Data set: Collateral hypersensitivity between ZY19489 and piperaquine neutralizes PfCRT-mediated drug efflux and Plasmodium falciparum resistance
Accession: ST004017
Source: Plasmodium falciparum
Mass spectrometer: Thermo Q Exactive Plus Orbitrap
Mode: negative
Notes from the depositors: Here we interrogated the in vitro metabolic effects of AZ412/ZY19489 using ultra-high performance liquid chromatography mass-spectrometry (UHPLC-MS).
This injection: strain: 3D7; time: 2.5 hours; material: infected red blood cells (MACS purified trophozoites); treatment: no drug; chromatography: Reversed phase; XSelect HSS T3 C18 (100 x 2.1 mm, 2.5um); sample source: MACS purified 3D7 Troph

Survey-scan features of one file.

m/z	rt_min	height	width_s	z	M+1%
521.361	19.79	8.9e4	5	-	-
309.256	19.79	8.6e4	6	-	-
358.217	19.79	7.4e4	17	-	-
576.513	19.79	7.0e4	2	-	-
593.528	19.79	6.4e4	3	-	-
443.387	19.79	6.3e4	5	-	-
304.170	19.79	5.7e4	4	-	-
457.403	19.80	4.6e5	14	1	31
408.311	19.80	3.6e5	6	1	25
653.622	19.80	3.4e5	4	1	40
597.523	19.80	1.3e5	4	-	-
611.540	19.80	1.1e5	5	-	-
356.318	19.80	9.2e4	8	-	-
446.348	19.80	9.2e4	5	-	-
250.201	19.80	7.6e4	6	-	-
680.597	19.80	7.6e4	3	-	-
445.322	19.80	7.4e4	8	-	-
485.434	19.80	7.4e4	5	-	-
675.604	19.80	6.7e4	3	-	-
649.555	19.80	6.2e4	3	-	-
460.325	19.80	6.1e4	2	-	-
433.358	19.80	6.1e4	5	-	-
311.188	19.80	6.0e4	3	-	-
389.319	19.80	5.9e4	3	-	-
368.257	19.80	5.9e4	2	-	-
403.275	19.81	3.5e5	5	1	21
515.369	19.81	3.4e5	6	1	30
427.319	19.81	2.8e5	6	1	28
265.182	19.81	2.0e5	6	-	-
662.587	19.81	1.8e5	5	1	41
542.368	19.81	1.7e5	5	-	-
514.373	19.81	1.4e5	6	-	-
595.508	19.81	1.3e5	4	-	-
626.550	19.81	1.2e5	5	-	-
386.329	19.81	9.1e4	5	-	-
555.476	19.81	8.1e4	3	-	-
463.339	19.81	7.1e4	3	-	-
456.260	19.81	5.9e4	3	-	-
394.295	19.81	5.8e4	2	-	-
290.214	19.81	5.7e4	11	-	-
543.364	19.82	3.2e5	5	1	30
346.204	19.82	1.3e5	6	-	-
329.209	19.82	1.0e5	5	-	-
481.349	19.82	7.8e4	13	-	-
380.209	19.82	6.5e4	2	-	-
640.566	19.82	5.9e4	2	-	-
417.254	19.82	5.6e4	10	-	-
439.355	19.83	4.5e5	10	1	29
486.306	19.83	2.8e5	5	-	-
372.277	19.83	2.0e5	5	-	-
255.197	19.83	9.5e4	8	-	-
374.275	19.83	8.9e4	6	-	-
340.233	19.83	7.3e4	4	-	-
478.301	19.83	5.9e4	3	-	-
349.228	19.84	4.7e5	6	-	-
421.272	19.84	4.1e5	6	1	26
311.235	19.84	2.7e5	17	1	19
285.219	19.84	2.0e5	11	-	-
351.225	19.84	1.6e5	5	-	-
342.266	19.84	1.4e5	6	-	-
457.292	19.84	1.0e5	4	-	-
321.196	19.84	9.6e4	10	-	-
375.251	19.84	9.0e4	7	-	-
346.261	19.84	6.5e4	10	-	-
333.220	19.84	5.9e4	7	-	-
362.256	19.84	5.7e4	3	-	-
523.413	19.85	1.5e5	12	-	-
608.539	19.85	7.5e4	2	-	-
283.204	19.85	6.3e4	13	-	-
277.193	19.85	5.8e4	9	-	-
314.235	19.86	3.1e5	6	1	18
413.275	19.86	7.5e4	7	-	-
281.224	19.87	4.2e5	5	1	19
525.393	19.87	2.8e5	5	1	28
566.456	19.87	2.4e5	4	1	43
557.492	19.87	2.2e5	5	1	39
373.236	19.87	1.8e5	7	-	-
530.419	19.87	1.6e5	5	-	-
544.435	19.87	1.4e5	4	-	-
459.113	19.87	1.1e5	5	2	59
390.267	19.87	1.1e5	7	-	-
499.377	19.87	1.0e5	5	-	-
581.419	19.87	9.0e4	6	-	-
554.419	19.87	8.4e4	4	-	-
628.566	19.87	7.8e4	3	-	-
510.393	19.87	7.4e4	3	-	-
508.377	19.87	6.9e4	3	-	-
319.240	19.87	6.1e4	5	-	-
481.366	19.87	5.5e4	3	-	-
317.201	19.88	4.3e5	5	1	16
485.398	19.88	2.3e5	3	-	-
503.408	19.88	2.1e5	4	-	-
389.304	19.88	2.0e5	5	-	-
349.222	19.88	1.5e5	6	-	-
540.403	19.88	1.2e5	5	-	-
600.462	19.88	9.4e4	5	-	-
553.424	19.88	9.4e4	5	-	-
542.419	19.88	9.1e4	3	-	-
494.398	19.88	7.0e4	7	-	-
540.440	19.88	6.9e4	4	-	-
333.256	19.88	6.8e4	18	-	-
457.330	19.88	6.6e4	6	-	-
509.398	19.88	5.8e4	5	-	-
407.205	19.88	5.5e4	3	-	-
312.180	19.89	5.0e5	6	1	15
291.198	19.89	4.5e5	5	-	-
256.193	19.89	4.5e5	6	1	17
334.209	19.89	3.4e5	5	-	-
483.343	19.89	3.3e5	4	1	26
350.218	19.89	3.1e5	5	-	-
401.259	19.89	3.0e5	6	1	26
514.424	19.89	3.0e5	4	1	28
511.377	19.89	2.8e5	4	1	24
365.282	19.89	2.1e5	7	-	-
459.346	19.89	1.8e5	5	-	-
919.234	19.89	1.8e5	6	1	59
471.363	19.89	1.8e5	6	-	-
596.466	19.89	1.7e5	5	1	38
584.466	19.89	1.6e5	5	-	-
501.393	19.89	1.4e5	5	-	-
582.451	19.89	1.4e5	6	-	-
510.429	19.89	1.3e5	4	-	-
583.435	19.89	1.3e5	5	-	-
529.387	19.89	1.2e5	4	-	-
480.382	19.89	1.0e5	4	-	-
390.230	19.89	9.3e4	18	-	-
598.446	19.89	9.2e4	5	-	-
624.462	19.89	9.1e4	3	-	-
556.435	19.89	9.0e4	4	-	-
562.453	19.89	8.2e4	3	-	-
364.194	19.89	8.0e4	4	-	-
376.214	19.89	7.7e4	28	-	-
496.414	19.89	7.5e4	7	-	-
580.435	19.89	7.2e4	5	-	-
516.403	19.89	7.2e4	3	-	-
495.382	19.89	6.6e4	16	-	-
405.209	19.89	6.6e4	3	-	-
316.229	19.89	5.9e4	7	-	-
428.124	19.89	5.8e4	2	-	-
370.172	19.89	5.7e4	2	-	-
279.245	19.90	5.5e5	5	1	20
513.392	19.90	4.1e5	5	1	32
471.382	19.90	2.5e5	7	1	27
497.398	19.90	1.3e5	7	-	-
568.434	19.90	1.3e5	5	-	-
394.309	19.90	1.1e5	6	-	-
269.132	19.90	1.0e5	3	-	-
586.482	19.90	9.9e4	5	-	-
539.408	19.90	9.6e4	6	-	-
531.403	19.90	9.1e4	7	-	-
443.351	19.90	7.9e4	12	-	-
568.471	19.90	7.5e4	3	-	-
528.403	19.90	7.0e4	3	-	-
570.451	19.90	6.5e4	3	-	-
406.205	19.90	6.3e4	3	-	-
642.545	19.90	6.1e4	2	-	-
332.188	19.90	3.5e5	10	1	21
515.408	19.90	1.9e5	6	-	-
426.324	19.90	1.4e5	5	-	-
321.256	19.90	1.0e5	15	-	-
400.319	19.90	8.2e4	4	-	-
283.112	19.90	6.8e4	9	-	-
487.413	19.91	3.6e5	4	1	25
483.382	19.91	2.8e5	5	1	32
564.440	19.91	7.7e4	5	-	-
535.375	19.91	6.5e4	2	-	-
426.251	19.91	5.5e4	7	-	-
663.369	19.92	2.1e5	4	1	38
263.166	19.92	1.8e5	6	-	-
567.440	19.92	1.7e5	6	-	-
324.256	19.92	1.1e5	15	-	-
696.414	19.92	1.0e5	7	-	-
753.449	19.93	1.1e5	5	-	-
563.409	19.93	6.1e4	5	-	-
407.270	19.93	5.4e4	9	-	-
279.209	19.94	4.6e5	7	1	18
256.229	19.94	4.3e5	6	1	17
308.224	19.94	3.0e5	12	1	18
612.333	19.94	2.5e5	5	1	32
345.241	19.94	1.9e5	13	-	-
561.144	19.94	1.8e5	5	-	-
292.206	19.94	1.7e5	5	-	-
355.169	19.94	1.6e5	5	-	-
385.180	19.94	1.5e5	5	-	-
831.389	19.94	1.4e5	4	1	46
473.232	19.94	1.3e5	4	-	-
539.444	19.94	1.2e5	4	-	-
712.495	19.94	1.1e5	5	-	-
569.130	19.94	1.1e5	5	-	-
509.361	19.94	1.1e5	9	-	-
527.204	19.94	9.8e4	4	-	-
428.267	19.94	9.3e4	10	-	-
448.175	19.94	8.8e4	3	-	-
373.228	19.94	7.3e4	11	-	-
650.477	19.94	7.1e4	5	-	-
498.194	19.94	7.1e4	3	-	-
638.514	19.94	6.4e4	3	-	-
561.393	19.94	6.3e4	5	-	-
283.205	19.94	6.3e4	2	-	-
459.236	19.94	6.1e4	3	-	-
